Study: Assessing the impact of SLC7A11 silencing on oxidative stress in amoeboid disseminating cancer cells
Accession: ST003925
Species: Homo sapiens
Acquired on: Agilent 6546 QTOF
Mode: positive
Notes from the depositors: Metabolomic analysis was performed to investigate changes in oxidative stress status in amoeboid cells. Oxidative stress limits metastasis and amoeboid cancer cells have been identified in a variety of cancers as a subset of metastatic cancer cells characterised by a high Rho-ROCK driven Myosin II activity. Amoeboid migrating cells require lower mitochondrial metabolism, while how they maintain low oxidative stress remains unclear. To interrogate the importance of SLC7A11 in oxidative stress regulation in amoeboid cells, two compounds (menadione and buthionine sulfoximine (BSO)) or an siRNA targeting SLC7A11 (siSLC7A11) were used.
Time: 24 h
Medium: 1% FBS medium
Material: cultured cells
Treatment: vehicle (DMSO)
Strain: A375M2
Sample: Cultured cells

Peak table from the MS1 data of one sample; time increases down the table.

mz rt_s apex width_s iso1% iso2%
494.320 1088 1.1e4 7 40 -
303.154 1088 8.7e3 12 - -
357.144 1089 5.7e3 18 - -
365.111 1090 9.7e3 7 31 -
332.545 1090 7.3e3 4 - -
897.522 1090 6.8e3 8 76 34
283.261 1091 1.5e4 6 22 -
879.514 1091 1.1e4 7 64 37
601.249 1092 2.5e4 6 41 -
400.339 1093 1.5e4 5 36 -
427.386 1093 8.0e3 6 35 -
340.355 1093 5.9e3 7 35 -
167.069 1094 2.9e4 7 17 -
853.511 1094 2.5e4 7 58 20
524.271 1094 1.9e4 6 38 -
147.079 1094 1.9e4 6 14 -
502.288 1094 1.8e4 6 29 -
337.102 1094 1.7e4 7 24 -
523.212 1094 8.7e3 7 38 -
546.253 1094 8.4e3 7 45 -
121.027 1094 7.4e3 8 - -
149.059 1094 6.1e3 7 - -
422.259 1094 6.0e3 6 - -
355.084 1094 5.7e3 5 - -
119.084 1094 5.5e3 6 - -
453.369 1094 5.3e3 6 43 -
407.181 1094 4.9e3 10 - -
555.379 1095 1.7e4 22 - -
869.505 1095 5.2e3 5 62 -
361.271 1095 5.2e3 7 - -
323.157 1096 2.5e4 6 23 -
839.282 1096 2.1e4 7 51 24
339.175 1096 2.0e4 16 - -
282.277 1096 1.4e4 27 22 -
337.160 1096 1.1e4 9 - -
754.528 1096 5.4e3 29 - -
483.196 1096 5.3e3 11 35 -
599.233 1097 1.1e4 7 - -
408.289 1097 1.0e4 5 - -
470.210 1097 7.4e3 5 32 55
452.311 1097 5.2e3 13 - -
590.451 1098 8.5e3 19 - -
661.270 1098 7.0e3 8 - -
590.317 1098 6.9e3 8 - -
568.336 1098 5.6e3 7 - -
277.177 1099 6.5e3 12 - -
270.313 1099 5.9e3 10 - -
407.165 1100 1.7e4 7 - -
673.205 1100 6.2e3 5 - -
574.457 1100 5.2e3 16 - -
221.115 1101 7.0e3 7 - -
381.143 1101 6.3e3 7 - -
526.289 1101 5.8e3 7 37 -
548.271 1101 5.0e3 6 - -
428.370 1103 3.2e4 6 34 -
389.170 1103 6.9e3 7 - -
315.154 1103 6.6e3 7 - -
400.339 1103 4.8e3 6 - -
372.363 1104 1.3e4 18 36 -
365.191 1104 8.7e3 7 - -
439.170 1104 5.9e3 13 - -
372.345 1105 1.9e4 6 29 -
433.336 1105 9.1e3 6 - -
569.380 1105 6.7e3 8 - -
337.072 1105 6.4e3 6 - -
426.355 1105 6.0e3 6 - -
1055.795 1105 5.8e3 18 - -
590.458 1105 5.7e3 8 - -
455.320 1105 5.1e3 5 - -
653.357 1106 9.7e3 7 46 -
566.317 1106 8.4e3 8 47 -
544.335 1106 6.3e3 8 48 -
927.665 1106 5.7e3 20 - -
305.206 1106 5.3e3 11 - -
539.242 1106 5.2e3 7 50 -
381.179 1107 2.7e4 6 23 -
895.581 1107 2.5e4 5 45 -
217.103 1107 6.7e3 122 - -
359.197 1108 2.0e4 8 27 -
397.155 1108 7.3e3 6 - -
487.323 1108 6.2e3 8 33 -
324.360 1108 5.5e3 7 - -
429.188 1108 4.9e3 14 - -
732.546 1110 5.6e3 44 - -
326.635 1111 1.2e4 4 - -
326.657 1111 9.8e3 5 - -
326.678 1111 8.5e3 4 32 -
326.698 1111 7.6e3 4 35 -
782.570 1111 5.4e3 7 - -
223.110 1112 9.9e3 7 - -
524.270 1112 8.5e3 7 41 -
345.181 1112 7.6e3 6 - -
502.289 1112 5.4e3 8 38 -
609.331 1113 1.9e4 6 33 14
590.317 1113 9.4e3 7 39 -
568.335 1113 7.3e3 7 - -
495.215 1114 5.6e3 6 - -
1053.383 1115 7.4e3 5 67 -
451.227 1115 6.1e3 9 - -
429.163 1115 5.1e3 9 - -
403.357 1115 5.0e3 12 - -
353.133 1116 1.5e4 6 28 -
118.085 1116 5.7e3 15 - -
372.363 1117 1.1e4 14 - -
550.286 1117 1.0e4 7 32 -
599.233 1117 8.3e3 6 35 -
528.304 1117 7.5e3 7 41 -
346.344 1117 6.8e3 4 - -
572.267 1117 5.8e3 6 - -
927.664 1117 5.8e3 26 - -
574.457 1117 5.5e3 19 51 -
555.367 1118 2.7e4 17 - -
573.167 1118 6.0e3 6 47 -
354.282 1118 5.0e3 7 - -
479.200 1119 1.0e4 6 - -
832.576 1119 5.3e3 49 - -
209.152 1120 1.2e4 7 - -
416.371 1120 9.9e3 5 37 -
333.313 1120 6.5e3 45 - -
431.294 1120 6.3e3 7 - -
928.666 1120 5.1e3 14 - -
495.174 1120 5.0e3 7 - -
355.149 1120 4.9e3 19 - -
226.950 1121 9.8e3 121 - -
320.329 1121 5.2e3 6 - -
309.324 1122 6.6e3 5 - -
360.359 1123 5.1e3 4 - -
1055.805 1124 6.3e3 12 - -
387.269 1124 6.0e3 9 - -
299.216 1124 5.6e3 11 - -
555.393 1125 1.9e4 9 - -
566.318 1125 7.8e3 8 36 -
544.335 1125 7.5e3 9 40 -
399.097 1127 7.2e3 6 - -
343.130 1127 5.5e3 6 - -
555.386 1128 2.0e4 17 - -
381.143 1128 1.4e4 6 32 -
913.502 1128 7.2e3 6 64 29
913.517 1128 6.6e3 7 62 32
1070.800 1128 6.5e3 13 39 -
261.087 1128 6.3e3 5 - -
808.576 1128 6.0e3 42 - -
358.347 1128 5.6e3 45 - -
381.086 1129 3.1e4 6 29 -
247.071 1129 1.6e4 7 24 -
895.506 1129 1.6e4 8 55 -
104.106 1129 1.1e4 14 - -
105.033 1129 1.1e4 7 - -
707.236 1129 6.1e3 6 54 -
381.105 1129 5.0e3 6 - -
340.391 1130 2.5e4 5 32 -
221.094 1130 6.8e3 5 - -
551.221 1130 6.5e3 8 40 -
507.216 1130 5.4e3 19 - -
367.127 1131 2.8e4 7 22 -
397.138 1131 9.6e3 6 37 -
581.253 1131 7.9e3 7 38 -
520.336 1131 5.8e3 10 38 -
413.263 1132 1.3e4 37 - -
542.318 1132 6.8e3 9 51 -
487.227 1132 5.3e3 12 37 -
413.191 1133 2.4e4 7 30 11
556.367 1133 9.1e3 56 - -
481.400 1133 5.3e3 8 - -
119.084 1134 9.8e3 6 - -
547.247 1134 9.1e3 5 - -
576.266 1134 7.7e3 7 43 -
369.381 1134 7.5e3 20 32 -
147.079 1135 2.6e4 6 12 -
901.507 1135 8.0e3 6 61 -
554.283 1135 7.9e3 6 50 -
408.181 1135 7.8e3 6 36 -
519.345 1135 7.1e3 6 41 -
598.247 1135 6.2e3 5 - -
387.088 1135 6.0e3 6 - -
347.180 1136 2.1e4 6 23 -
268.298 1136 1.2e4 5 29 -
351.027 1136 5.5e3 6 - -
498.303 1137 8.9e3 6 - -
504.277 1138 6.7e3 6 - -
540.421 1139 2.2e4 5 36 10
475.321 1139 1.6e4 10 32 -
457.150 1139 1.1e4 6 35 -
435.169 1139 8.2e3 6 - -
251.123 1139 6.4e3 8 - -
437.211 1140 7.3e3 13 - -
311.292 1141 1.7e4 5 25 -
556.453 1141 1.1e4 6 39 -
426.339 1141 6.8e3 8 - -
607.237 1141 5.1e3 5 - -
421.196 1142 6.1e3 6 - -
673.316 1142 5.9e3 6 - -
651.334 1142 5.2e3 5 - -
200.199 1143 7.4e3 6 - -
472.228 1143 7.2e3 5 - -
409.233 1143 4.9e3 8 - -
382.313 1144 6.4e3 7 - -
241.176 1144 5.9e3 6 - -
571.365 1144 5.1e3 7 - -
556.396 1144 5.0e3 18 - -
